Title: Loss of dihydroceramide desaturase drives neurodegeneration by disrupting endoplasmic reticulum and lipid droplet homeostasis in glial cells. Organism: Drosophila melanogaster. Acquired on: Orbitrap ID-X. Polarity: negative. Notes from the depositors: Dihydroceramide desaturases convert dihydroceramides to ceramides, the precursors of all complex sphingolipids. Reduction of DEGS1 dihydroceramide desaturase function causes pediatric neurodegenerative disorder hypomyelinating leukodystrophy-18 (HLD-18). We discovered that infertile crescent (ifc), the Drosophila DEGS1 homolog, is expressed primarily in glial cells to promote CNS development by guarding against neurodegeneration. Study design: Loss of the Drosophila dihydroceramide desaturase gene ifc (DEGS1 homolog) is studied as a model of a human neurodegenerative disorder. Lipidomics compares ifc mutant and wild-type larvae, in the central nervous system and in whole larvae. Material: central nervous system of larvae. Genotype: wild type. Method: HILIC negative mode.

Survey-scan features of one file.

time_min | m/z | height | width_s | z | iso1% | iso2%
1.61 | 117.019 | 4.9e3 | 24 | - | - | -
1.61 | 103.004 | 4.8e3 | 14 | - | - | -
1.61 | 162.982 | 3.8e3 | 13 | - | - | -
1.61 | 118.927 | 3.4e3 | 5 | - | - | -
1.61 | 123.020 | 2.8e3 | 25 | - | - | -
1.61 | 140.025 | 2.3e3 | 21 | - | - | -
1.61 | 138.987 | 2.2e3 | 27 | - | - | -
1.61 | 184.052 | 2.2e3 | 43 | - | - | -
1.64 | 92.025 | 2.1e4 | 16 | - | - | -
1.64 | 659.516 | 1.9e4 | 11 | 1 | 43 | -
1.64 | 112.984 | 1.8e4 | 13 | 1 | 10 | -
1.64 | 273.076 | 1.7e4 | 9 | - | - | -
1.64 | 114.935 | 1.5e4 | 13 | - | - | -
1.64 | 157.052 | 1.4e4 | 11 | - | - | -
1.64 | 111.020 | 8.3e3 | 9 | - | - | -
1.64 | 687.548 | 7.2e3 | 14 | 1 | 52 | -
1.64 | 162.031 | 7.0e3 | 14 | - | - | -
1.64 | 148.051 | 5.9e3 | 11 | - | - | -
1.64 | 114.934 | 5.8e3 | 16 | - | - | -
1.64 | 142.041 | 4.8e3 | 16 | - | - | -
1.64 | 339.927 | 4.5e3 | 13 | - | - | -
1.64 | 158.036 | 4.3e3 | 18 | - | - | -
1.64 | 120.020 | 3.1e3 | 7 | - | - | -
1.64 | 745.562 | 2.0e3 | 20 | - | - | -
1.64 | 194.047 | 1.9e3 | 20 | - | - | -
1.67 | 325.184 | 1.7e4 | 20 | 1 | 22 | -
1.67 | 87.008 | 1.6e4 | 13 | 1 | 12 | -
1.67 | 159.031 | 1.2e4 | 14 | - | - | -
1.67 | 145.050 | 5.0e3 | 25 | - | - | -
1.67 | 139.938 | 4.8e3 | 20 | - | - | -
1.67 | 119.024 | 4.6e3 | 40 | - | - | -
1.67 | 110.940 | 4.4e3 | 13 | - | - | -
1.67 | 156.056 | 3.0e3 | 18 | - | - | -
1.67 | 241.996 | 3.0e3 | 23 | - | - | -
1.67 | 133.991 | 2.6e3 | 11 | - | - | -
1.67 | 688.496 | 2.5e3 | 9 | - | - | -
1.67 | 115.921 | 2.1e3 | 11 | - | - | -
1.67 | 182.047 | 1.9e3 | 20 | - | - | -
1.70 | 121.041 | 2.6e4 | 201 | - | - | -
1.70 | 83.024 | 2.6e4 | 21 | - | - | -
1.70 | 325.185 | 1.8e4 | 21 | 1 | 21 | -
1.70 | 311.169 | 1.6e4 | 16 | 1 | 25 | -
1.70 | 631.484 | 1.5e4 | 9 | 1 | 41 | -
1.70 | 141.021 | 1.4e4 | 20 | 1 | 11 | -
1.70 | 288.779 | 9.9e3 | 11 | - | - | -
1.70 | 127.075 | 9.9e3 | 7 | - | - | -
1.70 | 96.009 | 9.7e3 | 22 | - | - | -
1.70 | 132.020 | 7.5e3 | 20 | - | - | -
1.70 | 248.080 | 5.8e3 | 11 | - | - | -
1.70 | 120.020 | 5.3e3 | 11 | - | - | -
1.70 | 129.056 | 5.2e3 | 14 | - | - | -
1.70 | 238.109 | 4.9e3 | 32 | - | - | -
1.70 | 194.906 | 4.8e3 | 11 | - | - | -
1.70 | 132.057 | 4.3e3 | 13 | - | - | -
1.70 | 657.499 | 4.2e3 | 11 | - | - | -
1.70 | 84.009 | 4.1e3 | 9 | - | - | -
1.70 | 121.039 | 4.1e3 | 56 | - | - | -
1.70 | 160.015 | 4.0e3 | 11 | - | - | -
1.70 | 135.056 | 4.0e3 | 18 | - | - | -
1.70 | 122.036 | 3.9e3 | 29 | - | - | -
1.70 | 105.936 | 3.7e3 | 14 | - | - | -
1.70 | 277.130 | 3.6e3 | 23 | - | - | -
1.70 | 259.119 | 3.5e3 | 18 | - | - | -
1.70 | 176.046 | 3.5e3 | 9 | - | - | -
1.70 | 742.534 | 3.2e3 | 11 | - | - | -
1.70 | 245.103 | 3.2e3 | 14 | - | - | -
1.70 | 128.010 | 3.2e3 | 13 | - | - | -
1.70 | 164.046 | 3.2e3 | 16 | - | - | -
1.70 | 131.036 | 2.8e3 | 14 | - | - | -
1.70 | 155.036 | 2.8e3 | 38 | - | - | -
1.70 | 265.148 | 2.8e3 | 16 | - | - | -
1.70 | 170.036 | 2.7e3 | 18 | - | - | -
1.70 | 231.088 | 2.7e3 | 20 | - | - | -
1.70 | 162.956 | 2.6e3 | 13 | - | - | -
1.70 | 97.066 | 2.4e3 | 20 | - | - | -
1.70 | 101.061 | 2.4e3 | 14 | - | - | -
1.70 | 155.035 | 2.3e3 | 21 | - | - | -
1.70 | 100.004 | 2.1e3 | 14 | - | - | -
1.70 | 290.776 | 2.1e3 | 11 | - | - | -
1.70 | 132.923 | 2.1e3 | 40 | - | - | -
1.70 | 138.941 | 1.9e3 | 27 | - | - | -
1.73 | 99.926 | 2.4e4 | 16 | - | - | -
1.73 | 116.025 | 2.3e4 | 22 | - | - | -
1.73 | 135.943 | 1.9e4 | 14 | 1 | 15 | -
1.73 | 95.025 | 1.9e4 | 34 | - | - | -
1.73 | 237.125 | 1.9e4 | 11 | 1 | 13 | -
1.73 | 106.041 | 1.8e4 | 18 | - | - | -
1.73 | 117.929 | 1.5e4 | 16 | - | - | -
1.73 | 130.041 | 1.3e4 | 18 | - | - | -
1.73 | 120.057 | 1.2e4 | 9 | - | - | -
1.73 | 109.942 | 1.2e4 | 9 | - | - | -
1.73 | 96.970 | 1.2e4 | 21 | - | - | -
1.73 | 148.052 | 9.4e3 | 9 | - | - | -
1.73 | 110.025 | 9.4e3 | 5 | - | - | -
1.73 | 85.004 | 9.3e3 | 18 | - | - | -
1.73 | 133.041 | 8.7e3 | 14 | - | - | -
1.73 | 297.153 | 8.5e3 | 16 | - | - | -
1.73 | 339.200 | 8.1e3 | 18 | 1 | 26 | -
1.73 | 118.041 | 7.5e3 | 43 | - | - | -
1.73 | 143.036 | 7.1e3 | 13 | - | - | -
1.73 | 142.041 | 6.3e3 | 9 | - | - | -
1.73 | 139.051 | 6.1e3 | 9 | - | - | -
1.73 | 181.052 | 5.9e3 | 23 | - | - | -
1.73 | 111.937 | 5.6e3 | 16 | - | - | -
1.73 | 90.009 | 5.2e3 | 21 | - | - | -
1.73 | 116.035 | 5.1e3 | 14 | - | - | -
1.73 | 98.967 | 5.0e3 | 14 | - | - | -
1.73 | 72.993 | 4.9e3 | 11 | - | - | -
1.73 | 215.093 | 4.5e3 | 11 | - | - | -
1.73 | 239.140 | 4.5e3 | 11 | - | - | -
1.73 | 170.082 | 4.1e3 | 14 | - | - | -
1.73 | 107.024 | 4.0e3 | 23 | - | - | -
1.73 | 105.046 | 4.0e3 | 7 | - | - | -
1.73 | 135.020 | 3.9e3 | 18 | - | - | -
1.73 | 162.067 | 3.9e3 | 14 | - | - | -
1.73 | 183.067 | 3.8e3 | 12 | - | - | -
1.73 | 99.925 | 3.7e3 | 14 | - | - | -
1.73 | 118.927 | 3.7e3 | 9 | - | - | -
1.73 | 149.035 | 3.2e3 | 18 | - | - | -
1.73 | 106.040 | 2.9e3 | 23 | - | - | -
1.73 | 153.067 | 2.9e3 | 9 | - | - | -
1.73 | 159.066 | 2.9e3 | 16 | - | - | -
1.73 | 190.073 | 2.6e3 | 12 | - | - | -
1.73 | 273.135 | 2.6e3 | 18 | - | - | -
1.73 | 158.072 | 2.6e3 | 9 | - | - | -
1.73 | 145.052 | 2.5e3 | 9 | - | - | -
1.73 | 100.926 | 2.5e3 | 20 | - | - | -
1.73 | 108.045 | 2.5e3 | 84 | - | - | -
1.73 | 243.160 | 2.5e3 | 7 | - | - | -
1.73 | 241.072 | 2.3e3 | 29 | - | - | -
1.73 | 161.036 | 2.3e3 | 43 | - | - | -
1.73 | 81.046 | 2.3e3 | 18 | - | - | -
1.73 | 227.093 | 2.2e3 | 27 | - | - | -
1.73 | 257.925 | 2.1e3 | 7 | - | - | -
1.73 | 172.051 | 2.0e3 | 9 | - | - | -
1.73 | 207.012 | 2.0e3 | 13 | - | - | -
1.73 | 196.063 | 2.0e3 | 40 | - | - | -
1.73 | 141.030 | 2.0e3 | 20 | - | - | -
1.73 | 243.088 | 1.9e3 | 16 | - | - | -
1.73 | 169.052 | 1.9e3 | 20 | - | - | -
1.76 | 68.013 | 1.3e4 | 9 | - | - | -
1.76 | 126.903 | 1.1e4 | 9 | - | - | -
1.76 | 103.004 | 1.1e4 | 11 | - | - | -
1.76 | 173.495 | 8.6e3 | 14 | - | - | -
1.76 | 115.040 | 7.7e3 | 9 | - | - | -
1.76 | 136.051 | 6.5e3 | 23 | - | - | -
1.76 | 122.025 | 6.4e3 | 11 | - | - | -
1.76 | 84.009 | 5.5e3 | 7 | - | - | -
1.76 | 156.067 | 4.6e3 | 12 | - | - | -
1.76 | 151.051 | 3.9e3 | 18 | - | - | -
1.76 | 116.024 | 3.7e3 | 23 | - | - | -
1.76 | 87.003 | 3.5e3 | 11 | - | - | -
1.76 | 185.082 | 3.1e3 | 38 | - | - | -
1.76 | 202.062 | 2.8e3 | 16 | - | - | -
1.76 | 175.062 | 2.6e3 | 16 | - | - | -
1.76 | 145.014 | 2.5e3 | 16 | - | - | -
1.76 | 201.077 | 2.3e3 | 16 | - | - | -
1.76 | 126.019 | 2.3e3 | 34 | - | - | -
1.76 | 203.092 | 2.2e3 | 25 | - | - | -
1.76 | 157.041 | 2.2e3 | 36 | - | - | -
1.79 | 194.082 | 2.0e4 | 5 | - | - | -
1.79 | 137.035 | 8.7e3 | 16 | - | - | -
1.79 | 94.030 | 6.6e3 | 16 | - | - | -
1.79 | 87.045 | 6.4e3 | 11 | - | - | -
1.79 | 109.041 | 6.0e3 | 11 | - | - | -
1.79 | 99.008 | 5.7e3 | 7 | - | - | -
1.79 | 71.013 | 5.7e3 | 9 | - | - | -
1.79 | 135.056 | 5.1e3 | 7 | - | - | -
1.79 | 134.036 | 4.8e3 | 16 | - | - | -
1.79 | 147.066 | 4.6e3 | 7 | - | - | -
1.79 | 173.045 | 4.5e3 | 21 | - | - | -
1.79 | 94.005 | 4.2e3 | 12 | - | - | -
1.79 | 92.023 | 3.8e3 | 27 | - | - | -
1.79 | 149.046 | 3.1e3 | 9 | - | - | -
1.79 | 152.046 | 3.1e3 | 16 | - | - | -
1.79 | 144.030 | 3.0e3 | 12 | - | - | -
1.79 | 160.051 | 2.9e3 | 31 | - | - | -
1.79 | 68.996 | 2.4e3 | 36 | - | - | -
1.79 | 100.040 | 2.4e3 | 21 | - | - | -
1.79 | 217.073 | 2.2e3 | 34 | - | - | -
1.79 | 215.056 | 1.9e3 | 27 | - | - | -
1.82 | 173.494 | 2.2e4 | 12 | - | - | -
1.82 | 103.039 | 2.1e4 | 7 | - | - | -
1.82 | 91.028 | 2.0e4 | 7 | - | - | -
1.82 | 73.029 | 1.9e4 | 5 | - | - | -
1.82 | 85.030 | 1.8e4 | 82 | - | - | -
1.82 | 130.051 | 1.7e4 | 5 | - | - | -
1.82 | 95.980 | 1.3e4 | 12 | - | - | -
1.82 | 144.045 | 1.2e4 | 7 | - | - | -
1.82 | 172.063 | 1.1e4 | 12 | - | - | -
1.82 | 74.991 | 1.1e4 | 5 | - | - | -
1.82 | 93.001 | 9.2e3 | 14 | - | - | -
1.82 | 101.024 | 8.8e3 | 16 | - | - | -
1.82 | 130.931 | 8.4e3 | 11 | - | - | -
1.82 | 125.036 | 8.3e3 | 9 | - | - | -
1.82 | 117.055 | 7.8e3 | 5 | - | - | -
1.82 | 145.051 | 6.7e3 | 20 | - | - | -
1.82 | 160.061 | 6.1e3 | 12 | - | - | -
1.82 | 147.056 | 5.9e3 | 11 | - | - | -
1.82 | 129.019 | 5.3e3 | 20 | - | - | -
1.82 | 96.960 | 4.7e3 | 7 | - | - | -
1.82 | 89.014 | 4.6e3 | 5 | - | - | -
1.82 | 99.045 | 4.5e3 | 36 | - | - | -
1.82 | 111.009 | 4.5e3 | 7 | - | - | -
1.82 | 102.056 | 4.4e3 | 7 | - | - | -
1.82 | 127.051 | 4.2e3 | 20 | - | - | -
1.82 | 73.029 | 4.0e3 | 12 | - | - | -
1.82 | 143.071 | 3.7e3 | 16 | - | - | -
1.82 | 119.034 | 3.7e3 | 12 | - | - | -
1.82 | 133.050 | 3.7e3 | 11 | - | - | -
1.82 | 89.044 | 3.4e3 | 7 | - | - | -
1.82 | 131.035 | 3.3e3 | 71 | - | - | -
1.82 | 178.062 | 3.1e3 | 11 | - | - | -
1.82 | 233.103 | 3.0e3 | 12 | - | - | -
1.82 | 110.036 | 2.7e3 | 71 | - | - | -
1.82 | 307.167 | 2.7e3 | 18 | - | - | -
1.82 | 84.020 | 2.5e3 | 21 | - | - | -
1.82 | 133.087 | 2.4e3 | 7 | - | - | -
1.82 | 391.197 | 2.4e3 | 12 | - | - | -
1.82 | 131.071 | 2.3e3 | 16 | - | - | -
1.82 | 203.057 | 2.2e3 | 29 | - | - | -
1.85 | 76.970 | 2.4e4 | 12 | - | - | -
1.85 | 128.033 | 2.4e4 | 9 | - | - | -
1.85 | 191.020 | 2.2e4 | 7 | - | - | -
1.85 | 114.020 | 6.9e3 | 25 | - | - | -
1.85 | 147.030 | 6.4e3 | 16 | - | - | -
1.85 | 146.046 | 6.2e3 | 12 | - | - | -
1.85 | 132.929 | 5.9e3 | 5 | - | - | -
1.85 | 134.045 | 4.9e3 | 7 | - | - | -
1.85 | 110.940 | 4.9e3 | 11 | - | - | -
1.85 | 201.113 | 4.8e3 | 11 | - | - | -
1.85 | 108.020 | 4.7e3 | 25 | - | - | -
1.85 | 93.019 | 4.3e3 | 14 | - | - | -
1.85 | 160.040 | 4.3e3 | 7 | - | - | -
1.85 | 171.032 | 3.9e3 | 14 | - | - | -
1.85 | 102.020 | 3.7e3 | 14 | - | - | -
1.85 | 189.077 | 3.7e3 | 9 | - | - | -
1.85 | 112.040 | 3.3e3 | 27 | - | - | -
1.85 | 123.056 | 3.1e3 | 43 | - | - | -
1.85 | 79.030 | 3.1e3 | 11 | - | - | -
1.85 | 155.046 | 3.1e3 | 27 | - | - | -
1.85 | 161.046 | 2.7e3 | 34 | - | - | -
1.85 | 243.124 | 2.4e3 | 29 | - | - | -
1.85 | 137.024 | 2.2e3 | 18 | - | - | -
1.85 | 150.067 | 2.2e3 | 20 | - | - | -
1.88 | 194.906 | 1.3e4 | 9 | - | - | -
1.88 | 253.218 | 1.1e4 | 51 | - | - | -
1.88 | 227.202 | 1.1e4 | 68 | 1 | 19 | -
1.88 | 171.139 | 5.7e3 | 34 | - | - | -
1.88 | 101.061 | 5.5e3 | 9 | - | - | -
1.88 | 76.969 | 5.0e3 | 23 | - | - | -
1.88 | 169.098 | 4.9e3 | 9 | - | - | -
1.88 | 154.026 | 4.1e3 | 18 | - | - | -
1.88 | 105.046 | 4.0e3 | 9 | - | - | -
1.88 | 269.213 | 3.9e3 | 71 | - | - | -
1.88 | 132.057 | 3.7e3 | 12 | - | - | -
1.88 | 336.327 | 3.2e3 | 14 | - | - | -
1.88 | 139.938 | 3.1e3 | 27 | - | - | -
1.88 | 111.937 | 2.8e3 | 13 | - | - | -
1.88 | 117.046 | 2.8e3 | 47 | - | - | -
1.88 | 185.154 | 2.7e3 | 7 | - | - | -
1.88 | 72.993 | 2.3e3 | 31 | - | - | -
1.88 | 199.098 | 2.0e3 | 54 | - | - | -
1.91 | 283.259 | 1.7e4 | 11 | - | - | -
1.91 | 121.029 | 1.1e4 | 68 | - | - | -
1.91 | 68.013 | 1.0e4 | 11 | - | - | -
1.91 | 199.170 | 6.6e3 | 88 | - | - | -
1.91 | 339.123 | 5.6e3 | 13 | - | - | -
1.91 | 137.035 | 4.9e3 | 13 | - | - | -
1.91 | 150.017 | 4.4e3 | 20 | - | - | -
1.91 | 171.102 | 4.1e3 | 11 | - | - | -
1.91 | 115.040 | 3.9e3 | 24 | - | - | -
1.91 | 111.056 | 3.4e3 | 27 | - | - | -
1.91 | 279.060 | 2.5e3 | 11 | - | - | -
1.91 | 96.985 | 2.4e3 | 20 | - | - | -
1.91 | 185.118 | 2.2e3 | 20 | - | - | -
1.91 | 213.150 | 2.1e3 | 72 | - | - | -
1.91 | 117.030 | 1.8e3 | 34 | - | - | -
1.94 | 136.943 | 7.3e3 | 27 | - | - | -
1.94 | 115.076 | 3.9e3 | 31 | - | - | -
1.94 | 100.986 | 3.8e3 | 20 | - | - | -
1.94 | 141.030 | 3.5e3 | 15 | - | - | -
1.94 | 236.106 | 2.4e3 | 32 | - | - | -
1.94 | 118.030 | 2.0e3 | 58 | - | - | -
1.94 | 128.031 | 2.0e3 | 15 | - | - | -
1.97 | 255.229 | 2.0e4 | 29 | - | - | -
1.97 | 112.052 | 9.9e3 | 62 | - | - | -
1.97 | 170.997 | 7.1e3 | 24 | - | - | -
1.97 | 150.987 | 4.0e3 | 7 | - | - | -
1.97 | 129.092 | 3.8e3 | 20 | - | - | -
2.00 | 95.980 | 2.2e4 | 64 | - | - | -
2.00 | 75.009 | 1.7e4 | 33 | - | - | -
2.00 | 157.123 | 1.5e4 | 66 | - | - | -
2.00 | 302.001 | 4.5e3 | 22 | - | - | -
2.00 | 164.072 | 3.0e3 | 73 | - | - | -
2.00 | 113.061 | 2.5e3 | 18 | - | - | -
2.00 | 254.221 | 2.2e3 | 70 | - | - | -
2.00 | 156.041 | 1.9e3 | 9 | - | - | -
2.03 | 112.004 | 4.7e3 | 11 | - | - | -
2.03 | 148.052 | 3.7e3 | 40 | - | - | -
2.03 | 154.026 | 3.2e3 | 16 | - | - | -
2.06 | 96.977 | 1.3e4 | 68 | - | - | -
2.06 | 154.947 | 7.9e3 | 13 | - | - | -
2.06 | 125.036 | 4.5e3 | 11 | - | - | -
2.06 | 142.041 | 3.9e3 | 16 | - | - | -
2.06 | 162.982 | 3.3e3 | 11 | - | - | -
2.06 | 134.894 | 2.7e3 | 16 | - | - | -
2.06 | 86.025 | 2.4e3 | 9 | - | - | -
2.06 | 118.927 | 1.9e3 | 18 | - | - | -
2.09 | 87.045 | 9.3e3 | 72 | - | - | -
2.09 | 146.046 | 6.9e3 | 20 | - | - | -
2.09 | 105.046 | 4.3e3 | 22 | - | - | -
2.09 | 171.103 | 4.3e3 | 33 | - | - | -
2.09 | 119.035 | 3.3e3 | 13 | - | - | -
2.09 | 158.036 | 3.1e3 | 35 | - | - | -
2.09 | 440.873 | 2.6e3 | 15 | - | - | -
2.12 | 137.024 | 6.0e3 | 11 | - | - | -
2.12 | 120.057 | 5.6e3 | 7 | - | - | -
2.12 | 93.035 | 5.0e3 | 29 | - | - | -
2.12 | 102.020 | 4.2e3 | 16 | - | - | -
2.12 | 104.025 | 3.3e3 | 15 | - | - | -
2.12 | 71.014 | 2.3e3 | 15 | - | - | -
2.15 | 101.061 | 6.9e3 | 33 | - | - | -
2.15 | 110.940 | 3.9e3 | 13 | - | - | -
2.15 | 122.036 | 3.4e3 | 26 | - | - | -
2.15 | 162.031 | 3.1e3 | 15 | - | - | -
2.15 | 143.071 | 2.9e3 | 26 | - | - | -
2.15 | 153.030 | 2.5e3 | 11 | - | - | -
2.15 | 141.030 | 2.4e3 | 13 | - | - | -
2.18 | 76.970 | 2.0e4 | 13 | - | - | -
2.18 | 137.036 | 5.6e3 | 20 | - | - | -
2.18 | 132.020 | 4.3e3 | 16 | - | - | -
2.18 | 155.046 | 3.2e3 | 9 | - | - | -
2.18 | 86.025 | 2.4e3 | 18 | - | - | -
2.18 | 192.911 | 2.0e3 | 29 | - | - | -
2.18 | 144.067 | 1.9e3 | 51 | - | - | -
2.21 | 162.982 | 3.6e3 | 16 | - | - | -
2.21 | 99.009 | 3.5e3 | 11 | - | - | -
2.21 | 136.040 | 3.2e3 | 55 | - | - | -
2.21 | 144.020 | 2.8e3 | 22 | - | - | -
2.21 | 150.056 | 2.6e3 | 51 | - | - | -
2.24 | 140.919 | 4.8e3 | 9 | - | - | -
2.24 | 134.895 | 4.6e3 | 11 | - | - | -
2.24 | 115.076 | 3.8e3 | 11 | - | - | -
2.24 | 269.249 | 3.8e3 | 60 | - | - | -
2.24 | 108.020 | 3.7e3 | 13 | - | - | -
2.24 | 157.087 | 3.3e3 | 20 | - | - | -
2.24 | 129.092 | 3.1e3 | 24 | - | - | -
2.24 | 252.884 | 3.1e3 | 22 | - | - | -
2.24 | 74.991 | 2.9e3 | 15 | - | - | -
2.24 | 115.051 | 2.3e3 | 11 | - | - | -
2.27 | 148.040 | 8.3e3 | 42 | - | - | -
2.27 | 73.029 | 6.6e3 | 57 | - | - | -
2.27 | 172.958 | 6.6e3 | 7 | - | - | -
2.27 | 129.056 | 5.7e3 | 51 | - | - | -
2.27 | 133.041 | 5.1e3 | 17 | - | - | -
2.27 | 143.108 | 5.1e3 | 11 | - | - | -
2.27 | 118.041 | 5.1e3 | 13 | - | - | -
2.27 | 100.986 | 4.5e3 | 13 | - | - | -
2.27 | 124.040 | 3.0e3 | 18 | - | - | -
2.27 | 154.087 | 2.9e3 | 38 | - | - | -
2.27 | 94.030 | 2.8e3 | 11 | - | - | -
2.27 | 127.040 | 2.8e3 | 48 | - | - | -
2.27 | 111.937 | 2.5e3 | 31 | - | - | -
2.27 | 103.015 | 2.3e3 | 20 | - | - | -
2.30 | 126.903 | 1.2e4 | 9 | - | - | -
2.30 | 80.916 | 1.0e4 | 15 | - | - | -
2.30 | 78.918 | 7.1e3 | 18 | - | - | -
2.30 | 279.233 | 4.1e3 | 75 | - | - | -
2.30 | 142.917 | 4.1e3 | 16 | - | - | -
2.30 | 254.882 | 3.9e3 | 22 | - | - | -
2.30 | 169.849 | 2.7e3 | 16 | - | - | -
2.30 | 185.082 | 2.7e3 | 22 | - | - | -
2.30 | 178.844 | 2.6e3 | 16 | - | - | -
2.30 | 100.926 | 1.9e3 | 29 | - | - | -
2.30 | 222.765 | 1.8e3 | 16 | - | - | -
2.33 | 114.056 | 6.5e3 | 42 | - | - | -
2.33 | 102.056 | 5.3e3 | 24 | - | - | -
2.33 | 123.056 | 3.4e3 | 13 | - | - | -
2.33 | 180.842 | 3.1e3 | 17 | - | - | -
2.33 | 104.025 | 2.6e3 | 29 | - | - | -
2.33 | 213.186 | 2.4e3 | 60 | - | - | -
2.33 | 167.852 | 2.1e3 | 16 | - | - | -
2.33 | 118.030 | 1.9e3 | 13 | - | - | -
2.36 | 132.057 | 3.2e3 | 33 | - | - | -
2.36 | 74.991 | 2.6e3 | 28 | - | - | -
2.36 | 77.014 | 2.2e3 | 33 | - | - | -
2.39 | 117.929 | 1.4e4 | 29 | 1 | 7 | -
2.39 | 132.929 | 8.5e3 | 53 | - | - | -
2.39 | 110.940 | 4.4e3 | 15 | - | - | -
2.39 | 162.031 | 3.8e3 | 17 | - | - | -
2.39 | 155.046 | 3.6e3 | 13 | - | - | -
2.39 | 99.045 | 3.5e3 | 15 | - | - | -
2.39 | 111.056 | 3.2e3 | 20 | - | - | -
2.39 | 105.019 | 2.8e3 | 9 | - | - | -
2.39 | 181.014 | 2.5e3 | 11 | - | - | -
2.39 | 298.914 | 1.9e3 | 26 | - | - | -
2.39 | 259.921 | 1.9e3 | 22 | - | - | -
2.42 | 130.931 | 2.1e4 | 66 | - | - | -
2.42 | 99.926 | 1.9e4 | 26 | - | - | -
